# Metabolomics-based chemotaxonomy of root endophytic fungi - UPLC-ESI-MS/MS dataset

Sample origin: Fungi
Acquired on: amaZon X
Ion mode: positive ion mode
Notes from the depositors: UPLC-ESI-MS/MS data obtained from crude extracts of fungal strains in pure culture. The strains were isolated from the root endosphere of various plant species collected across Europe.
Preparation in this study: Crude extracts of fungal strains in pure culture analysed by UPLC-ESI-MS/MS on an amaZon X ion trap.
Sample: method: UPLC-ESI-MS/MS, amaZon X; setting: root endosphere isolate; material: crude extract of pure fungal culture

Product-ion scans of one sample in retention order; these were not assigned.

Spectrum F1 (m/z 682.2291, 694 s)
>50%: 455.2700, 479.1759, 505.2362, 623.2966
10-50%: 321.2342, 336.9411, 337.2686, 339.0894, 342.3065, 355.0887, 419.2147, 453.2012, 454.1962, 456.2533, 480.3089, 523.3465, 567.2061, 568.2121, 621.2715, 622.2544, 624.2905, 665.2374

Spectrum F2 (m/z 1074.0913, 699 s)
>50%: 617.2628, 665.3625, 845.4089, 1013.5554, 1014.4886
10-50%: 431.1705, 618.2396, 666.3248, 846.4014, 969.4930, 1015.5073
<10%: 432.1923, 437.2729, 605.3406, 606.3750, 647.3171, 785.4500, 869.6130, 870.5659, 911.5363, 953.5481, 970.5940

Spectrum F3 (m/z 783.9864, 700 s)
>50%: 581.3008, 669.3245
10-50%: 395.2419, 411.2190, 483.2074, 582.2687, 597.3105, 598.3779, 670.2968, 671.4061, 765.4511, 766.4749
<10%: 297.1515, 396.1605, 412.2445, 413.2029, 563.2842, 583.2775, 599.2859, 721.4980, 722.4364, 723.4675

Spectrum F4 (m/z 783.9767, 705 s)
>50%: 581.2725, 597.3268, 669.3052
10-50%: 244.1419, 262.1206, 297.1431, 395.2072, 411.1980, 483.1778, 523.1929, 582.3185, 598.2875, 599.3698, 670.3490, 671.3756, 721.4669, 765.3421, 766.3625, 767.4089
<10%: 229.1016, 377.2048, 764.3545

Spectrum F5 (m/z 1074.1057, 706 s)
>50%: 1013.5721, 1071.6101
10-50%: 431.1973, 473.1972, 605.3901, 615.2794, 617.2463, 618.2849, 659.3046, 665.3832, 666.3417, 843.4811, 844.5131, 845.4491, 846.4332, 1011.6171, 1012.5844, 1014.5623, 1015.5097
<10%: 851.4893, 869.5267, 969.5059

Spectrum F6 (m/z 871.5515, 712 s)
>50%: 457.2333, 565.3060, 853.3415
10-50%: 337.2299, 397.2558, 566.2708, 625.2588, 643.1202, 751.3839, 793.2179, 793.4508, 794.4164, 811.3763, 854.0816, 854.3965
<10%: 415.2256, 458.2642, 583.2020, 624.6375, 752.4449, 810.2685, 810.6377

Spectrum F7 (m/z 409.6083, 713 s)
>50%: 267.1226, 391.2583
10-50%: 171.0615, 173.1264, 265.1501, 268.1338, 285.1915, 321.2026, 339.2123, 373.2798, 392.2336, 393.3020
<10%: 185.1212, 213.1327, 249.2110, 251.1900, 279.1462, 293.1551, 335.2449, 349.1280, 381.3001, 390.2631

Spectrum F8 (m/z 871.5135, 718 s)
>50%: 853.2937
10-50%: 337.2643, 397.1999, 456.8502, 457.1824, 505.3554, 523.2017, 565.2636, 625.1927, 751.2913, 793.2485, 811.0188, 811.3791, 851.4871, 852.3988, 852.8511
<10%: 355.1414, 396.9376, 691.3476, 751.4879, 793.4252, 833.4896

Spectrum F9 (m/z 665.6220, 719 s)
>50%: 437.2061, 605.2770
10-50%: 419.2390, 438.2443, 479.2592, 561.3492, 606.3027
<10%: 251.0884, 359.1816, 377.2135, 420.2328, 445.2064, 480.2447, 501.3614, 505.2452, 545.3192, 562.3999, 565.1727, 587.3567, 588.3626, 607.2964

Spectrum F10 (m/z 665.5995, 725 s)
>50%: 437.2287, 605.2867
10-50%: 438.2467, 479.1982, 505.2068, 606.2966
<10%: 337.1184, 377.1720, 419.2698, 480.2813, 481.2397, 506.3636, 545.2753, 554.2087, 561.3144, 565.2696, 604.2490, 607.2926, 646.3445, 647.4172, 648.0536, 648.5209

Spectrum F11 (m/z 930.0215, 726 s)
>50%: 911.4213
10-50%: 487.2442, 523.3036, 557.2516, 709.3409, 725.3235, 893.3502, 912.4706
<10%: 337.1999, 355.2649, 371.1644, 521.2469, 522.9601, 539.2781, 691.3642, 707.0496, 707.3912, 841.4810, 875.2950, 909.3990, 910.4858, 927.4810

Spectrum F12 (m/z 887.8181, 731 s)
>50%: 869.4653
10-50%: 337.2143, 497.3072, 505.2520, 523.2658, 665.3480, 683.2893, 709.3162, 851.4241, 868.8069
<10%: 329.2059, 354.9201, 355.1834, 373.2218, 479.3481, 541.2131, 682.4705, 691.3314, 708.9022, 833.4382, 850.9012, 870.4432

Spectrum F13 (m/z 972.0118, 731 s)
>50%: 953.1019, 953.4514
10-50%: 337.1610, 565.1967, 725.1579, 751.3342, 752.2584, 935.1331, 935.3813, 952.4608, 954.2789, 954.4520
<10%: 505.0465, 521.2089, 531.2069, 539.1333, 583.1550, 707.4034, 717.3622, 750.4042, 936.3674, 969.6855

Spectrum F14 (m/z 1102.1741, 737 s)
>50%: 645.2580, 1041.5654
10-50%: 459.1947, 605.3119, 646.3094, 665.2991, 666.3438, 873.5093, 874.4285, 939.5074, 1013.5266, 1042.5288, 1043.5360
<10%: 371.2079, 437.1724, 460.1478, 813.3513, 875.3687, 940.5466, 997.6035, 998.6088, 1099.6250

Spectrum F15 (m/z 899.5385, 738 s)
>50%: 456.9725, 565.2382, 881.2277
10-50%: 337.2250, 455.9452, 457.2101, 505.3070, 583.1705, 779.4134, 792.7340, 793.0126, 793.3745, 810.0076, 810.5286, 839.4125, 880.2092, 880.4346, 880.7005, 881.4879
<10%: 397.1858, 582.9249, 653.4073

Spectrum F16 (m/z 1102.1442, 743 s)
>50%: 645.2831, 1041.5818, 1099.6272
10-50%: 459.1963, 605.2900, 643.3010, 646.3015, 665.3765, 666.3583, 871.4826, 873.4859, 874.4375, 939.5641, 1039.5833, 1040.5049, 1042.5459, 1043.6423, 1100.5479
<10%: 460.2075, 644.2661, 997.6511, 998.6000

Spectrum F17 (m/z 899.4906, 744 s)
>50%: 456.8880, 565.2840, 881.4966
10-50%: 337.1630, 396.9594, 457.2372, 512.2463, 564.3766, 653.2377, 710.1481, 751.2957, 779.4381, 785.4776, 793.1677, 793.4332, 810.1470, 811.0247, 820.8970, 839.4519, 879.5062, 880.2756, 881.0145

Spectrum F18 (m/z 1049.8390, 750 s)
>50%: 1046.6558
10-50%: 659.3223, 869.4240, 1031.4814, 1045.6711, 1047.5969
<10%: 373.1851, 487.2625, 488.2492, 497.3484, 641.2557, 673.3620, 674.3423, 675.3852, 827.4902, 845.4130, 851.4093, 859.5237, 860.5046, 861.5699, 1013.5518, 1043.7659

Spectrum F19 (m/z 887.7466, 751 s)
>50%: 825.4487, 885.4667
10-50%: 657.3163, 658.3593, 681.3378, 682.3552, 683.3270, 826.4338, 827.4634, 869.4885, 884.4814
<10%: 429.2017, 456.6699, 457.2017, 495.2973, 497.1259, 770.3825, 781.4769, 828.3276, 867.4190, 868.5395, 869.1036

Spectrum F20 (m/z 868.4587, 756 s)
>50%: 639.3356, 665.3487, 753.3675, 807.4435
10-50%: 411.2401, 413.2500, 437.2873, 479.2520, 525.2231, 605.3027, 640.3165, 641.3308, 647.3307, 666.3681, 693.3767, 754.3442, 755.3871, 808.4388, 809.5048, 849.4473, 850.4999
<10%: 419.2037

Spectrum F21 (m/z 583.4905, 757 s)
>50%: 502.1953, 502.6958
10-50%: 229.1150, 337.2136, 424.4058, 503.1734, 503.6920, 523.2719, 566.5193
<10%: 169.1439, 310.2746, 338.1756, 355.1155, 406.4459, 410.3563, 493.6924, 500.7326, 501.2241, 501.7696, 524.2312, 550.4720, 564.5500

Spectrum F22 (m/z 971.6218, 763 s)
>50%: 953.4547
10-50%: 337.2098, 457.1876, 565.3365, 725.3512, 793.3726, 794.3632, 952.7544, 954.1459, 954.4524
<10%: 397.1964, 458.1727, 497.3047, 515.2256, 566.2518, 726.3680, 743.3521, 751.4244, 792.5087, 793.0516, 893.2098, 893.6083

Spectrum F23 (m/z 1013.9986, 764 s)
>50%: 457.1932, 995.5081
10-50%: 337.2551, 397.1654, 456.7076, 539.3420, 564.9615, 565.2269, 751.4442, 767.2593, 793.3081, 811.3223, 893.5455, 935.3749, 953.6201, 977.4558, 994.6119, 995.0913, 996.3651, 1011.6847
<10%: 665.3958, 994.2485

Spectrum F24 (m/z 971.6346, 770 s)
>50%: 953.4360
10-50%: 457.1768, 497.3462, 565.2551, 725.3326, 793.4162, 794.3878, 952.5378, 952.8386, 954.3625
<10%: 337.2316, 458.0905, 566.3318, 581.2911, 599.3273, 625.1876, 733.4677, 743.3336, 792.5645, 811.2562, 951.5436, 952.1164

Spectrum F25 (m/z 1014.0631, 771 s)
>50%: 457.1799, 995.4124
10-50%: 456.7872, 557.2333, 565.1995, 767.3798, 793.0812, 793.3373, 994.7590, 996.1355, 996.3864
<10%: 337.1555, 353.1266, 397.3085, 458.1790, 520.9791, 538.9507, 811.2439, 935.2418, 977.4814, 993.9952, 994.3541

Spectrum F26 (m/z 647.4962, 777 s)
>50%: 229.0793, 545.1849
10-50%: 187.0420, 457.1801, 485.1579, 515.1959, 533.6584, 544.1709, 544.7147, 545.6631, 546.1737, 546.7350, 594.2709, 595.2091, 595.6937, 596.1672, 616.2629, 630.4848, 633.2245, 634.1945, 635.1242, 639.1780

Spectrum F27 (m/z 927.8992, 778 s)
>50%: 457.2291, 565.3007, 909.4251
10-50%: 337.2587, 397.2885, 453.3201, 456.6807, 458.2188, 566.3239, 625.2086, 681.3465, 792.9779, 793.3626, 794.3683, 807.4874, 811.1404, 867.4573, 868.3377, 908.8028, 910.2853
<10%: 471.1952, 583.2004

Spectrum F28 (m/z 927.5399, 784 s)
>50%: 457.2353, 565.2677, 909.3911
10-50%: 337.1122, 456.4635, 456.8424, 505.2692, 625.3557, 681.3140, 733.1038, 751.9658, 793.1641, 793.4055, 805.5372, 807.4433, 866.4231, 867.4333, 907.1598, 907.4379, 908.2841, 908.5830, 925.6859

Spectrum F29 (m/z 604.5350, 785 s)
>50%: 523.1979, 523.6956
10-50%: 229.1250, 522.2596, 524.1893, 524.7087, 552.1667, 553.1905, 589.1426, 590.1978, 591.2009
<10%: 169.1680, 444.1642, 457.2573, 463.2180, 493.1504, 522.7538, 544.1814, 544.7004, 552.7198, 553.7638, 592.1084

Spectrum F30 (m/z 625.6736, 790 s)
>50%: 229.1288, 523.2073, 524.1957, 573.2137
10-50%: 187.0428, 205.0077, 230.0724, 456.5128, 457.2778, 512.2379, 521.7423, 522.2271, 523.7157, 524.7131, 565.1783, 573.7272, 574.1705, 574.7090, 589.1928, 590.0960, 591.1055
<10%: 565.6876

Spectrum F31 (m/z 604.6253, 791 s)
>50%: 229.1455, 523.2097, 523.7446, 589.2031
10-50%: 169.1177, 457.2149, 489.1621, 522.7783, 524.2216, 524.6716, 525.1647, 543.1698, 543.6774, 544.1708, 544.7197, 545.1690, 552.2120, 553.2319, 563.1187, 574.2015, 590.1748, 591.1677

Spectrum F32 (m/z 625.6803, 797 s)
>50%: 187.0691, 229.1227, 523.2000, 573.1902, 573.7021, 574.2318
10-50%: 457.2505, 511.0967, 511.7153, 512.1519, 523.6858, 524.2018, 524.6656, 565.2492, 574.7152, 589.1630, 591.1595, 595.1437, 607.0432, 609.2748, 616.1884, 616.6632

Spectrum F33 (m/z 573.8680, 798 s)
>50%: 493.1806, 494.1642
10-50%: 262.0559, 493.6906
<10%: 300.2926, 309.9911, 345.1263, 405.2094, 411.2420, 459.2253, 459.6747, 462.2719, 473.3031, 492.1722, 503.0702, 521.1157, 530.5413, 545.2101, 554.4591, 555.5050, 556.5437, 557.2516

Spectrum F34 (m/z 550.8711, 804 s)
>50%: 294.2692
10-50%: 295.2316, 300.2927
<10%: 282.2730, 296.2971, 532.5687, 533.4659

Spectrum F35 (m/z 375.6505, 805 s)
>50%: 249.1419, 251.1676
10-50%: 157.1167, 209.1115, 223.1201, 250.1407, 252.1673, 263.2089, 277.1724, 305.1215
<10%: 195.0987, 197.0834, 207.0994, 210.1536, 211.1571, 221.1026, 224.1731, 225.1403, 234.1039, 235.1756, 278.1989, 291.2308

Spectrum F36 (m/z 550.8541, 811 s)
>50%: 294.2784
10-50%: 295.2742, 300.2465
<10%: 252.2879, 282.2399, 296.3344, 301.3060, 532.5489, 533.3823

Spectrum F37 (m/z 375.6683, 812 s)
>50%: 249.1508, 251.1753, 293.2089
10-50%: 157.1064, 183.1167, 197.1318, 209.1323, 211.0757, 223.1556, 225.1580, 250.1606, 252.1496, 253.1847, 263.1898, 277.1655, 279.1461, 283.2093, 307.1808
<10%: 199.0984, 237.0796, 291.1834, 297.2133

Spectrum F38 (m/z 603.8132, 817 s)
>50%: 229.1159, 543.1926
10-50%: 169.1414, 457.2426, 459.1555, 461.1699, 489.1399, 490.1284, 501.1746, 503.0667, 523.1702, 543.7383, 544.2003, 544.6949, 551.1871, 563.1298, 564.0802, 565.1035, 573.2051, 573.7035, 574.1998
<10%: 552.6683

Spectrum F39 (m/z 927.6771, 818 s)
>50%: 909.4178
10-50%: 397.2463, 453.3311, 456.9862, 457.2347, 458.2180, 565.3521, 681.2831, 793.3719, 794.2791, 807.4476, 867.3991, 908.8325, 910.2578, 924.6699
<10%: 285.1086, 456.4180, 566.1987, 582.9810, 625.3081, 699.3730, 908.6053

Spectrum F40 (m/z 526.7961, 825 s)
>50%: 270.2802
10-50%: 271.2685, 300.2582
<10%: 282.2463, 301.2542, 508.4525

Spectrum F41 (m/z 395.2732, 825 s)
>50%: 311.1752, 377.2952
10-50%: 251.1438, 252.1853, 269.1781, 293.1810, 307.2154, 312.1923, 325.1938, 378.3019
<10%: 199.1127, 209.1247, 213.1435, 215.1425, 227.1482, 237.1594, 241.2402, 253.2423, 271.1628, 283.2004, 294.2303, 297.1783

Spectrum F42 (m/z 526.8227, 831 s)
>50%: 270.2690
10-50%: 271.2592, 300.2817
<10%: 272.3203, 282.3281, 283.2990, 301.2905, 508.5479, 509.5573

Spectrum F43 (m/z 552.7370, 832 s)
>50%: 296.2784
10-50%: 297.2661, 300.2903
<10%: 282.2850, 301.2689, 534.4156, 535.5146

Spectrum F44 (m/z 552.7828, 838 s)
>50%: 296.2880
10-50%: 297.3558, 300.2383
<10%: 240.2781, 282.2950, 301.2298, 534.4912, 535.3871, 536.3832

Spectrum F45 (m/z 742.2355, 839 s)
>50%: 724.4277
10-50%: 410.2959, 562.4206, 722.5105, 723.4702
<10%: 300.2552, 408.3286, 411.4259, 484.3755, 544.3241, 545.4392, 560.4975, 571.1364, 572.2542, 578.2876, 580.3518, 695.3333, 704.5264, 705.5838, 706.6024, 719.3781, 725.3431

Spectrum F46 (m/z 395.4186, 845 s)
>50%: 270.1362
10-50%: 265.2161, 269.1675, 271.1170
<10%: 185.1441, 197.1385, 199.1262, 201.1231, 211.1541, 223.1375, 224.1698, 225.1975, 229.1152, 239.2054, 251.1886, 252.1663, 255.1228, 281.1676, 293.1760, 311.1491, 349.2631, 377.2736

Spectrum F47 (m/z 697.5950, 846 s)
>50%: 465.3578, 585.3580, 616.2198, 616.7442, 661.4254, 678.3463, 679.4777, 695.4635
10-50%: 229.0618, 449.3245, 517.8518, 557.2235, 569.2991, 594.1915, 595.7332, 617.7440, 637.2866, 641.2880, 654.3312, 677.4741, 680.3947, 694.8364

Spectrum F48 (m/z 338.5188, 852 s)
>50%: 303.3049, 321.2866
10-50%: 135.1490, 149.1648, 163.1480, 205.1724, 304.3208, 322.2897
<10%: 111.0824, 121.1112, 123.1450, 125.1580, 137.1534, 151.1963, 156.1378, 177.1931, 226.2880, 233.2140, 247.1917, 254.1999, 268.2476, 282.2290

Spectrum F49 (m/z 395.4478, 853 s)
>50%: 270.1296
10-50%: 251.1232, 269.1155, 271.1290, 311.1938, 377.2597
<10%: 159.1341, 185.1774, 199.1146, 215.1559, 223.1902, 237.0967, 241.1656, 253.1472, 255.0746, 265.2066, 268.1731, 279.2417, 293.2019, 307.1770, 335.2088, 349.3293

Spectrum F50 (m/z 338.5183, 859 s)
>50%: 303.3318, 321.2887
10-50%: 135.1347, 304.2936, 322.3074
<10%: 111.1400, 123.1447, 139.1311, 149.1494, 153.1523, 163.1185, 177.1971, 184.1916, 191.1327, 198.0818, 205.1980, 212.2042, 219.2077, 240.2889, 247.2694, 282.3493, 319.1311

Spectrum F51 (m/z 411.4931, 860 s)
>50%: 393.2729
10-50%: 190.0472, 268.1751, 269.1869, 283.1535, 285.1473, 392.2581, 394.2177
<10%: 162.1615, 175.1679, 189.0679, 267.0513, 281.1581, 287.1488, 299.2466, 309.2039, 323.2028, 351.1636, 365.2648, 369.2824, 375.3112, 382.3091

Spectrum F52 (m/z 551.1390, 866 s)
>50%: 298.3379
10-50%: 299.3329
<10%: 296.3346, 339.1325, 535.4360

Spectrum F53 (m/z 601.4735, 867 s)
>50%: 491.2367, 582.5496
10-50%: 307.1723, 319.2032, 322.1591, 331.1474, 347.2029, 401.2802, 475.2303, 483.3731, 489.2955, 502.3102, 503.2434, 541.2709, 559.2122, 568.3403, 583.4097, 584.4020, 585.4622, 599.3612
<10%: 393.2957, 571.2679

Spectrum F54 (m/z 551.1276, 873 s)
>50%: 298.3643
10-50%: 294.2925, 296.3461, 299.3215, 505.2956, 549.4514
<10%: 227.2581, 300.3077, 379.2229, 437.2927, 439.2449, 461.2238, 465.1493, 489.0984, 489.3419, 506.3221, 531.2501, 532.4015, 533.1956, 534.2377, 534.4830, 535.2512

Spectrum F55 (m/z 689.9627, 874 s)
>50%: 571.3900
10-50%: 572.3400
<10%: 351.1739, 375.2966, 394.2727, 398.0538, 403.2594, 435.1897, 563.2083, 564.3086, 577.2305, 577.4841, 587.1927, 611.2130, 621.4010, 622.2733, 652.3893, 652.9837, 653.3762, 654.3572, 671.1922, 671.4583

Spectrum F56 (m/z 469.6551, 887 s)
>50%: 270.2772, 359.2312
10-50%: 175.0489, 202.0547, 214.0776, 215.1335, 271.2202, 281.1018, 283.1082, 300.3289, 311.1295, 321.1006, 325.9592, 342.1816, 369.2477, 375.1863, 400.3968, 424.4839, 425.2181, 450.2739, 451.2033, 452.2155

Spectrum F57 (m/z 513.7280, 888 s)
>50%: 256.2452, 283.2603, 312.2667, 327.1571, 452.3582, 471.2556, 495.3759
10-50%: 260.2087, 311.2510, 368.2576, 436.2772, 453.3219, 467.2018, 468.3348, 469.1790, 473.3302, 486.3135, 492.9644, 493.7802, 494.4151, 494.9643, 496.3925

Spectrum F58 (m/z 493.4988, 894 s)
>50%: 379.2458, 381.3080
10-50%: 349.2168, 380.2192, 382.2803, 446.9935, 447.3647, 463.2015, 489.3466, 491.3511
<10%: 199.1647, 267.1356, 270.2562, 327.0934, 350.2448, 351.1913, 394.4762, 448.4065, 473.2964, 474.3313, 476.2704, 488.2956

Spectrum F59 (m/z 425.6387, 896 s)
>50%: 407.2600, 408.2823
10-50%: 128.0504, 169.1354, 186.1389, 228.1309, 232.0217, 244.1150, 253.3181, 283.1322, 284.1909, 312.2067, 365.1461, 367.2522, 370.1322, 378.3594, 379.1905, 380.1890, 382.3397, 396.3756, 406.3456, 409.1966

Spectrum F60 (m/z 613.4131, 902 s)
>50%: 343.2096, 361.2531, 481.3056, 581.3867, 595.3095, 611.3890
10-50%: 341.2422, 357.1643, 359.2195, 362.2604, 371.2118, 413.1937, 415.2181, 443.2994, 477.3674, 482.3367, 497.3694, 537.3265, 555.2969, 569.2809, 594.4327, 596.4479

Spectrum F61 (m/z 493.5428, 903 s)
>50%: 379.3210, 381.2758, 447.2971
10-50%: 270.1617, 298.2555, 311.0815, 349.2806, 380.3587, 382.3294, 394.3639, 413.3653, 446.3397, 448.3249, 472.2813, 476.4327, 477.1886
<10%: 223.0067, 377.2861, 395.4100, 405.2689, 429.3128, 473.3238

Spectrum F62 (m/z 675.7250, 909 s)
>50%: 336.1689, 563.2324, 655.5494, 673.4315
10-50%: 335.2351, 337.1963, 350.1461, 389.1544, 391.1958, 419.2229, 449.2434, 463.1678, 503.3021, 541.2866, 543.3221, 549.2129, 564.2531, 585.4260, 656.4129, 657.3646, 672.6988, 673.0287

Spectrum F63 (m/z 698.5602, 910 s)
>50%: 385.2698, 501.3263, 519.2717, 653.3420, 654.3243
10-50%: 386.3691, 502.3067, 516.2925, 517.3082, 518.5214, 520.2914, 533.2563, 678.4937, 679.3917, 682.3907, 691.3373, 692.3482, 693.4160, 696.2435, 696.7366
<10%: 276.2461, 691.6771
